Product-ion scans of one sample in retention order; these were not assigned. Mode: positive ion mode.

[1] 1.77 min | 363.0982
Product m/z    Height %
-----------------------
   278.0807          13
   277.0879         100
   260.0610          21
   259.0771          68
   236.0604          34
   218.0498          16
   210.0461          14
   206.0511          24
   116.0034          19
    97.9917          17

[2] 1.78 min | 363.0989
Product m/z    Height %
-----------------------
   278.0883          17
   277.0869         100
   260.0616          19
   259.0760          63
   236.0606          41
   218.0506          27
   206.0509          19
   142.0190          16
   134.0133          15
    97.9914          20

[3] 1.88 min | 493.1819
Product m/z    Height %
-----------------------
   287.1022          11
   278.0882           3
   277.0877          15
   259.0770           9
   236.0610           2
   206.0482           2
   199.0955          16
   198.0927         100
   184.0723           3
   183.0689          23

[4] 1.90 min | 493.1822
Product m/z    Height %
-----------------------
   287.1017           8
   278.0910           2
   277.0873          14
   260.0597           2
   259.0782           7
   199.0953          15
   198.0927         100
   184.0720           3
   183.0689          27

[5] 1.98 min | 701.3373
Product m/z    Height %
-----------------------
   436.2249           4
   435.2220          21
   434.2190          63
   287.1032           4
   258.1820           6
   257.1666          26
   183.1010          13
   182.0977         100
   167.0735           3

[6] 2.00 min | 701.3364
Product m/z    Height %
-----------------------
   436.2249           3
   435.2223          18
   434.2187          59
   287.1017           5
   258.1794           7
   257.1665          26
   183.1011          13
   182.0978         100
   167.0741           3

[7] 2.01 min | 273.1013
Product m/z    Height %
-----------------------
   234.9557          22
   221.0431          14
   215.1081          41
   203.0349          14
   199.1145          39
   198.0917         100
   180.0810          29
   157.0659          17
   151.0766          20
    91.0552          28

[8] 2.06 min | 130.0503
Product m/z    Height %
-----------------------
   128.0511         100

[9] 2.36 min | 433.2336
Product m/z    Height %
-----------------------
   271.1831           7
   260.1663           7
   259.1903           5
   258.1861          27
   254.0360           6
   236.0239           5
   226.1229          28
   183.1011          14
   182.0974         100
   167.0737           7

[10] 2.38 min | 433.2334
Product m/z    Height %
-----------------------
   271.1812           6
   260.1648           9
   259.1905           4
   258.1871          25
   254.0338           5
   226.1235          30
   183.1017          14
   182.0976         100
   167.0740          10
    90.0910           4

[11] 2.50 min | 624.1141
Product m/z    Height %
-----------------------
   622.0291          78
   430.0650          21
   429.0615         100
   390.0509          21
   372.0401          66
   327.0512          16
   309.0407          17
   270.0298          60
   252.0195          53
   234.0088          28

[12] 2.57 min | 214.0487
Product m/z    Height %
-----------------------
   212.0231          27
   208.0299          42
   199.0291          17
   194.0138          39
   190.0195          17
   176.0023          31
   163.0065          10
   157.9930          20
   122.0330          11
   121.0288         100

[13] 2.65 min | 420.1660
Product m/z    Height %
-----------------------
   245.0798          10
   225.1113           8
   218.0437           4
   183.1007          14
   182.0975         100
   168.0775           4
   167.0738          33

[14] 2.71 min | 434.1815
Product m/z    Height %
-----------------------
   434.1814          63
   259.1547           8
   258.1504          51
   240.1380           5
   240.0260          19
   200.1158          16
   199.1130         100
   182.0978           6
   157.0661           7
   120.0030          12

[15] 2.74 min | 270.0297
Product m/z    Height %
-----------------------
   215.1082           3
   183.1000          12
   182.0973         100
   168.0777          15
   167.0734          89
   137.0600          10
   121.0289           3
   107.0491           5

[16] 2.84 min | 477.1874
Product m/z    Height %
-----------------------
   183.1009          17
   182.0975         100
   168.0769           3
   167.0738          22

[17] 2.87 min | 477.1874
Product m/z    Height %
-----------------------
   183.1008          16
   182.0975         100
   168.0769           3
   167.0740          24

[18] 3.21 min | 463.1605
Product m/z    Height %
-----------------------
   421.1397          60
   315.1129          38
   303.1125          35
   287.1220          31
   275.0806          35
   263.1182          98
   261.1023          60
   257.0707          28
   245.1070         100
   243.0918          40

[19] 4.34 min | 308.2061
Product m/z    Height %
-----------------------
   248.1852           4
   247.1822          16
   183.1223          15
   182.1187         100
   164.1075          14
   136.1126           4
   126.0918           8
   123.1006           8
   122.0968          73
    83.0857           5

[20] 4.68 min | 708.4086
Product m/z    Height %
-----------------------
   653.3271           3
   597.3547           8
   596.3521          39
   595.3495         100
   595.2339           2
   593.3367           4
   472.2719           2
   471.2686           9
   470.2657          29
   345.1816           6

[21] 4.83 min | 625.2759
Product m/z    Height %
-----------------------
   623.0310          24
   622.0290         100
   584.2585           4
   583.2540          15
   558.0175           4
   541.2326           5
   540.0064          11
   477.9896           5
   414.3028           5
   233.0090           6

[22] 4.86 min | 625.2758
Product m/z    Height %
-----------------------
   623.0330          24
   622.0291         100
   584.2590           4
   583.2551          13
   558.0178           4
   541.2324           4
   540.0071          11
   477.9906           5
   233.0095           6
   209.0095           4

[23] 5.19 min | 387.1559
Product m/z    Height %
-----------------------
   345.1338          25
   327.1230          29
   303.1129         100
   285.1017          75
   267.0907          29
   259.1239          36
   241.1145          28
   223.1023          27
   116.9970          21
    98.9867          22

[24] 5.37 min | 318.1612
Product m/z    Height %
-----------------------
   250.9397           8
   242.0716          43
   240.0552          11
   224.0592          34
   214.9215           8
   206.0511          20
   181.1067          11
   180.1031         100
   138.0926          11
   121.0904          10

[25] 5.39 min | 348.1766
Product m/z    Height %
-----------------------
   331.1377           7
   243.0756           3
   242.0706          33
   224.0605          24
   206.0494          13
   181.1067           8
   180.1032         100
   138.0919           6
   126.0912           4
   120.0797           3

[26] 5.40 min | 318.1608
Product m/z    Height %
-----------------------
   250.9398          13
   243.0740           8
   242.0712          52
   224.0603          34
   206.0508          24
   198.0820           9
   181.1039           9
   180.1028         100
   138.0915           7
   121.0887           8

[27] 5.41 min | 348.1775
Product m/z    Height %
-----------------------
   331.1305           5
   299.1162           9
   281.1066           6
   242.0710          39
   224.0614          27
   206.0493          16
   181.1062           7
   180.1036         100
   138.0936           6
   121.0936           5

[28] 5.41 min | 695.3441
Product m/z    Height %
-----------------------
   636.3152          46
   635.3123          85
   511.2297          30
   510.2287          81
   457.2221          15
   456.2195          49
   368.1591          21
   367.1557         100
   349.1447          54
   331.1361          14

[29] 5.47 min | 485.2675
Product m/z    Height %
-----------------------
   426.1929          16
   325.1674           6
   324.1555           6
   299.1172           7
   281.1376           4
   281.1092           7
   257.2263           4
   163.1181          12
   162.1134         100
   141.0180           4

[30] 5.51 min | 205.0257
Product m/z    Height %
-----------------------
   181.0122           8
   163.0034          31
   153.0211          14
   144.9921          23
   135.0097          17
   116.9978          41
   102.9695          17
   101.9878           5
    98.9871          27
    84.9593         100

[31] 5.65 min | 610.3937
Product m/z    Height %
-----------------------
   439.3224          15
   418.3391          28
   417.3357         100
   415.3303          14
   400.3298          17
   399.3261          64
   398.3134          31
   397.3102          78
   381.3140          23
   141.0181          16

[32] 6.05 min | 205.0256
Product m/z    Height %
-----------------------
   163.0044          21
   153.0167           4
   144.9942          10
   135.0088           9
   120.9813           6
   116.9969          36
   102.9712          18
    98.9868          40
    84.9592         100
    81.9599           5

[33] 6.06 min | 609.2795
Product m/z    Height %
-----------------------
   567.2584          40
   549.2489         100
   525.2375          49
   507.2262          49
   447.2083          27
   293.0294          26
   251.0194          30
   233.0075          87
   209.0070          41
   190.9993          29

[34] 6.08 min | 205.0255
Product m/z    Height %
-----------------------
   181.0142           7
   163.0027          18
   153.0190           7
   144.9922          25
   135.0079          16
   120.9814           4
   116.9969          31
   102.9692          22
    98.9866          46
    84.9595         100

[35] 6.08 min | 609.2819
Product m/z    Height %
-----------------------
   567.2546          24
   550.2506          40
   549.2486         100
   525.2411          33
   507.2227          34
   447.2063          24
   251.0200          40
   233.0082          70
   209.0085          42
   190.9967          27

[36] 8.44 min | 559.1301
Product m/z    Height %
-----------------------
   559.1320         100
   292.2632           5
   288.9186           5
   240.9208           5
   220.9345           6
   216.9228           4

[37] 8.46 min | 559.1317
Product m/z    Height %
-----------------------
   559.1321         100
   330.8884           4
   300.8858           4
   240.9169           6

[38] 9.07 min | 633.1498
Product m/z    Height %
-----------------------
   633.1504         100
   338.1093          17
   337.1060          98
   337.0648           6
   226.9543          17
   158.9623           9

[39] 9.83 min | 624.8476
Product m/z    Height %
-----------------------
   623.0306          17
   622.4258           2
   622.0293         100
   558.0197           3
   540.0090           9
   477.9908           4
   475.9915           2
   226.9526          10
   216.9226           5
   158.9640           3

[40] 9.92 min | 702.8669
Product m/z    Height %
-----------------------
   644.0119          28
   362.9302          12
   337.1064           7
   294.9434          10
   227.9543           5
   226.9522         100
   158.9642          31
    90.9779           7

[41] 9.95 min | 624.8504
Product m/z    Height %
-----------------------
   623.0330          17
   622.0291         100
   558.0137           3
   540.0063           9
   475.9963           3
   226.9525          13
   218.9204           3
   216.9244           7
   158.9647           9
    90.9749           3

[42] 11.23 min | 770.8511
Product m/z    Height %
-----------------------
   430.9136          16
   362.9270          22
   294.9393          11
   265.9633           3
   227.9572           4
   226.9523         100
   216.9254           2
   158.9646          20
    90.9767           5

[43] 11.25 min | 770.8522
Product m/z    Height %
-----------------------
   430.9123          15
   363.9307           2
   362.9267          21
   294.9416           5
   265.9633           3
   228.9558           2
   226.9529         100
   158.9646          14
    90.9767           4

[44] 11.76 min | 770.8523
Product m/z    Height %
-----------------------
   498.9004           3
   430.9150          14
   362.9283          21
   294.9388           6
   265.9643           3
   256.9632           3
   227.9537           2
   226.9527         100
   158.9653          20
    90.9768           6

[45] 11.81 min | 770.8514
Product m/z    Height %
-----------------------
   498.9035           3
   430.9178          11
   362.9284          25
   294.9395           8
   265.9610           3
   256.9642           4
   227.9545           4
   226.9527         100
   158.9653          14
    90.9770           5

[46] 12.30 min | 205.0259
Product m/z    Height %
-----------------------
   181.0136          10
   163.0033          22
   153.0187          11
   144.9925          29
   135.0074          21
   120.9808           9
   116.9976          30
   102.9705          20
    98.9865          56
    84.9595         100

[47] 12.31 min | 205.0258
Product m/z    Height %
-----------------------
   181.0145          10
   163.0042          18
   153.0193           4
   144.9929          21
   135.0096          17
   120.9821           4
   116.9977          32
   102.9705          14
    98.9867          45
    84.9596         100

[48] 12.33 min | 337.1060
Product m/z    Height %
-----------------------
   268.9507          15
   250.9397         100
   232.9294          67
   222.9453          23
   214.9188          44
   204.9354          18
   194.9496          20
   186.9232          20
   176.9400          28
   158.9293          35

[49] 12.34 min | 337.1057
Product m/z    Height %
-----------------------
   250.9404         100
   232.9297          54
   222.9457          19
   214.9191          40
   204.9353          17
   194.9507          16
   186.9238          19
   176.9386          23
   158.9285          31
    84.9591          13

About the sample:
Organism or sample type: Homo sapiens
Mass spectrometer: impact
Preparation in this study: C18 reversed-phase UHPLC on a Bruker Maxis Impact, positive polarity LC-MS/MS. Solvent blanks, standard mixes and swab blanks run alongside samples.
Study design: Untargeted LC-MS/MS metabolomics of human urine and stool samples from people with type 1 diabetes and non-diabetic controls, with normal or overweight status. The design supports comparing disease groups and body-weight groups.
Sample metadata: material: Urine; method: C18 RP-UHPLC, positive mode, Bruker Maxis Impact; clinical group: type 1 diabetes
Data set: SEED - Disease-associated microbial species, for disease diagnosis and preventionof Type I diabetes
